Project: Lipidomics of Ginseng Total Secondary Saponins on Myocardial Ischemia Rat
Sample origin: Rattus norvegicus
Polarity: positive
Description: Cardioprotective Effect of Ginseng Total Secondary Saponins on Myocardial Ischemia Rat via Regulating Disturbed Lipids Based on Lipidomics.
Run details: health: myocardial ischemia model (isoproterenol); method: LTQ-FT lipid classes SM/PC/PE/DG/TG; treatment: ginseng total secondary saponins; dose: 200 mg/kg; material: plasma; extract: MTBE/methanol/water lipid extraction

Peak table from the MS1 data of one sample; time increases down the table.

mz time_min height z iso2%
696.539 1.07 2.3e3 - -
431.169 1.09 4.7e3 - -
429.124 1.09 3.0e3 - -
409.187 1.10 1.2e4 - -
413.267 1.12 2.8e3 - -
702.496 1.21 1.7e3 - -
815.583 1.23 1.1e3 - -
408.312 1.43 1.8e3 - -
464.374 1.52 1.9e3 - -
511.325 1.61 2.0e3 - -
436.343 1.65 4.1e3 - -
420.260 1.69 1.3e3 - -
559.325 1.94 2.6e3 - -
511.325 1.94 1.7e3 - -
525.341 2.07 3.7e3 - -
526.344 2.22 1.2e3 - -
539.356 2.56 3.8e3 - -
525.341 2.56 3.5e3 - -
511.325 2.58 1.6e3 - -
520.334 2.60 3.2e3 - -
436.343 2.62 3.9e3 - -
564.360 2.78 3.5e3 - -
652.412 3.00 5.1e3 - -
696.438 3.07 4.5e3 - -
408.311 3.09 1.8e3 - -
566.428 3.13 2.5e3 - -
588.410 3.14 3.3e3 - -
436.160 3.16 7.3e3 - -
583.455 3.16 2.5e3 - -
611.486 3.16 1.7e3 - -
420.260 3.18 1.2e3 - -
682.622 3.24 6.7e3 2 -
792.595 3.25 2.9e3 - -
683.625 3.27 2.9e3 - -
559.324 3.38 3.0e3 - -
509.886 3.56 2.3e3 - -
533.326 3.67 4.0e3 - -
599.548 3.71 1.0e4 1 -
531.310 3.72 1.1e4 - -
588.410 3.72 2.0e3 - -
539.356 3.84 2.4e3 - -
634.077 3.90 3.2e3 - -
815.581 3.98 9.3e3 - -
517.330 4.00 5.2e3 - -
724.569 4.92 3.3e3 - -
793.599 4.94 4.1e3 - -
701.469 5.00 2.8e3 - -
815.581 5.13 9.1e3 - -
512.335 5.38 9.7e3 - -
590.237 5.49 1.0e4 1 -
837.653 5.53 3.0e3 - -
594.159 5.58 4.0e3 - -
426.311 5.59 1.0e4 - -
406.353 5.61 9.0e3 - -
793.599 5.73 6.2e3 - -
837.653 5.78 3.8e3 - -
724.569 5.81 4.9e3 - -
467.348 5.91 8.0e3 - -
460.269 5.96 1.0e4 - -
483.249 5.97 1.2e4 - -
493.388 6.18 5.6e3 - -
677.237 6.20 4.6e3 - -
684.213 6.27 4.2e3 - -
809.412 6.28 7.2e3 - -
793.598 6.36 5.9e3 - -
495.404 6.46 4.5e3 - -
474.358 6.48 7.3e3 - -
408.311 6.56 3.3e3 - -
493.389 6.83 6.1e3 - -
703.501 6.87 3.7e3 - -
490.291 6.91 7.9e3 - -
816.585 6.93 4.9e3 - -
493.389 7.04 9.3e3 1 -
793.598 7.16 5.6e3 - -
816.583 7.19 5.9e3 - -
512.335 7.20 8.4e3 - -
680.515 7.22 9.6e3 - -
594.161 7.31 9.4e3 - -
837.654 7.34 7.3e3 - -
520.325 7.38 1.2e4 - -
520.278 7.41 7.3e3 - -
520.369 7.42 1.0e4 - -
510.334 8.52 9.2e3 - -
426.218 8.58 9.5e3 - -
461.286 8.64 1.0e4 - -
471.270 8.66 1.2e4 - -
680.514 8.78 1.2e4 - -
524.229 8.85 1.1e4 - -
525.344 8.85 1.1e4 - -
524.296 8.88 8.3e3 - -
426.218 9.41 4.9e3 - -
421.262 9.50 1.1e4 - -
538.373 9.55 7.2e3 - -
724.569 9.56 9.0e3 - -
830.551 9.75 1.2e4 - -
682.363 10.00 1.1e4 - -
738.425 10.01 8.5e3 - -
625.252 10.01 6.8e3 - -
827.440 10.03 8.8e3 - -
574.385 10.04 1.0e4 - -
504.353 10.09 8.4e3 - -
588.410 10.18 1.0e4 - -
811.628 10.29 1.0e4 - -
701.472 10.48 7.2e3 - -
525.374 10.55 4.6e3 - -
421.262 10.57 4.5e3 - -
496.340 10.60 6.4e3 - -
555.175 10.62 1.2e4 - -
615.455 10.62 1.1e4 - -
441.189 10.62 5.9e3 - -
1036.773 10.71 1.0e4 - -
496.340 10.76 7.7e3 - -
471.424 10.82 8.9e3 - -
816.494 10.87 6.0e3 - -
442.380 10.96 9.2e3 - -
493.408 11.18 1.2e4 - -
404.236 11.19 6.7e3 - -
443.393 11.24 8.3e3 - -
421.263 11.24 8.0e3 - -
460.326 11.25 7.1e3 - -
414.270 11.27 9.9e3 - -
448.291 11.33 1.1e4 - -
414.269 11.43 6.9e3 - -
437.346 11.43 6.6e3 - -
471.270 11.58 1.1e4 - -
588.409 11.58 7.0e3 - -
798.564 11.64 1.0e4 - -
675.522 11.71 9.4e3 - -
810.536 13.86 1.1e4 - -
919.717 14.32 1.2e4 - -
815.701 14.33 1.1e4 - -
811.631 16.65 1.1e4 - -
922.786 16.70 1.2e4 - -
680.478 16.73 7.4e3 - -
810.536 16.93 1.2e4 - -
878.781 16.93 9.9e3 - -
413.266 16.99 1.1e4 - -
803.543 17.05 1.2e4 - -
873.773 17.05 1.1e4 - -
810.536 17.14 1.0e4 - -
429.240 17.14 6.8e3 - -
872.770 17.19 9.3e3 - -
956.863 17.23 1.1e4 - -
441.188 17.25 9.5e3 - -
804.546 17.34 9.2e3 - -
783.573 17.36 1.2e4 - -
811.629 17.37 1.2e4 - -
429.239 17.45 9.2e3 - -
680.479 17.51 1.1e4 - -
872.772 17.65 9.7e3 - -
760.585 17.76 9.4e3 - -
703.498 17.77 7.9e3 - -
891.857 17.83 1.0e4 - -
441.189 17.85 1.0e4 - -
872.770 17.85 8.5e3 - -
493.400 17.86 6.8e3 - -
602.394 17.90 1.2e4 - -
798.588 17.90 8.3e3 - -
811.629 17.96 1.0e4 - -
972.892 17.96 9.8e3 - -
429.240 17.97 1.1e4 - -
920.771 17.97 1.0e4 - -
680.480 17.99 9.6e3 - -
441.188 18.00 1.2e4 - -
813.683 18.05 9.3e3 - -
583.454 18.05 6.3e3 - -
783.572 18.10 9.7e3 - -
798.588 18.16 1.1e4 - -
872.772 18.17 1.0e4 - -
415.168 18.28 6.9e3 - -
441.188 18.45 1.2e4 - -
816.495 18.47 6.7e3 - -
835.605 18.56 7.9e3 - -
429.240 18.62 1.1e4 - -
922.786 18.65 5.9e3 - -
918.884 18.68 7.7e3 - -
872.769 18.70 7.0e3 - -
949.899 18.76 1.1e4 - -
680.480 18.76 9.9e3 - -
804.546 18.76 8.4e3 - -
923.884 18.77 1.1e4 - -
760.586 18.83 1.1e4 - -
602.395 18.83 1.0e4 - -
698.545 18.83 9.2e3 - -
454.293 18.93 9.6e3 - -
804.547 18.94 8.1e3 - -
874.786 19.04 1.1e4 - -
827.440 19.04 8.9e3 - -
807.572 19.04 8.8e3 - -
426.218 19.07 9.9e3 - -
454.293 19.07 9.1e3 - -
448.290 19.07 4.5e3 - -
680.479 19.11 8.1e3 - -
404.236 19.17 9.9e3 - -
429.240 19.25 9.3e3 - -
760.585 19.44 1.1e4 - -
813.681 19.44 6.0e3 - -
441.188 19.56 1.1e4 - -
429.240 19.56 1.0e4 - -
804.547 19.61 1.2e4 - -
